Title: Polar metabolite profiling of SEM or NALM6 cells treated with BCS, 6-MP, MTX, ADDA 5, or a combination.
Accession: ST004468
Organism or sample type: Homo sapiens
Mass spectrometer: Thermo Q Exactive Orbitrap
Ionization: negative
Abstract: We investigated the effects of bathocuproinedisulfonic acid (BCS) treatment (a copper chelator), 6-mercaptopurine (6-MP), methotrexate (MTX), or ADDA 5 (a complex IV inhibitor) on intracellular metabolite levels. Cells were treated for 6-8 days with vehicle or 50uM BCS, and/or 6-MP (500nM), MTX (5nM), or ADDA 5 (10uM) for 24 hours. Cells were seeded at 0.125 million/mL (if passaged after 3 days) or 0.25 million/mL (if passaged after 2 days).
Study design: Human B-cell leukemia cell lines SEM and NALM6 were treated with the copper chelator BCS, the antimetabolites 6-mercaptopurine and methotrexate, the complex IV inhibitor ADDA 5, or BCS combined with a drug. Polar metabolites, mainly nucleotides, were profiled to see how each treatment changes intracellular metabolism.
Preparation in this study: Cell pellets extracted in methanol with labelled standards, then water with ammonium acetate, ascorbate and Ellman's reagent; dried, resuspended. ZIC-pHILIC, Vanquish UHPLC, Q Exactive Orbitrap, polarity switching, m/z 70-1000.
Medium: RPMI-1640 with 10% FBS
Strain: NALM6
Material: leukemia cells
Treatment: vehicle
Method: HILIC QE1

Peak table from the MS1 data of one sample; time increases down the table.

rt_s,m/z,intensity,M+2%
879,76.970,6.7e5,-
882,275.014,4.6e5,-
885,88.988,2.3e6,-
885,80.965,1.1e6,-
886,381.971,2.3e6,-
886,390.033,1.6e6,5
886,293.176,6.6e5,-
895,364.991,9.4e5,-
895,291.009,5.8e5,-
900,378.989,6.0e6,4
900,105.019,2.4e6,-
900,138.020,2.1e6,-
900,127.004,1.4e6,-
900,106.996,1.2e6,-
900,117.020,9.4e5,-
900,413.959,8.3e5,-
900,244.008,4.6e5,-
902,147.030,3.0e6,-
902,168.984,5.4e5,-
903,366.971,1.8e6,-
903,426.955,1.8e6,-
903,322.981,9.0e5,-
903,335.008,5.1e5,-
903,88.988,2.1e6,-
908,378.989,3.3e6,4
908,381.971,9.3e5,-
908,322.981,8.8e5,7
908,291.009,4.5e5,-
910,88.988,2.0e6,-
911,426.955,1.8e6,8
911,366.971,1.8e6,8
911,335.008,5.8e5,-
913,251.016,7.6e5,-
913,254.016,4.8e5,-
915,257.982,6.9e5,-
916,103.004,6.1e5,-
920,105.019,2.4e6,-
920,127.004,1.3e6,-
921,306.986,2.6e6,-
921,251.016,6.7e5,-
944,116.929,1.4e6,-
946,363.978,6.7e6,5
946,105.019,2.3e6,-
946,138.020,1.9e6,-
946,389.476,1.8e6,-
946,106.996,1.3e6,-
946,80.965,9.7e5,-
946,779.960,9.5e5,23
947,88.988,1.8e6,-
954,117.020,8.7e5,-
969,105.019,2.4e6,-
970,116.929,1.4e6,-
990,425.972,1.6e6,8
990,158.976,4.7e5,-
991,401.960,1.2e6,-
992,136.041,8.3e5,-
993,127.004,1.1e6,-
1000,99.009,6.4e5,-
1005,116.929,1.5e6,-
1041,105.019,2.1e6,-
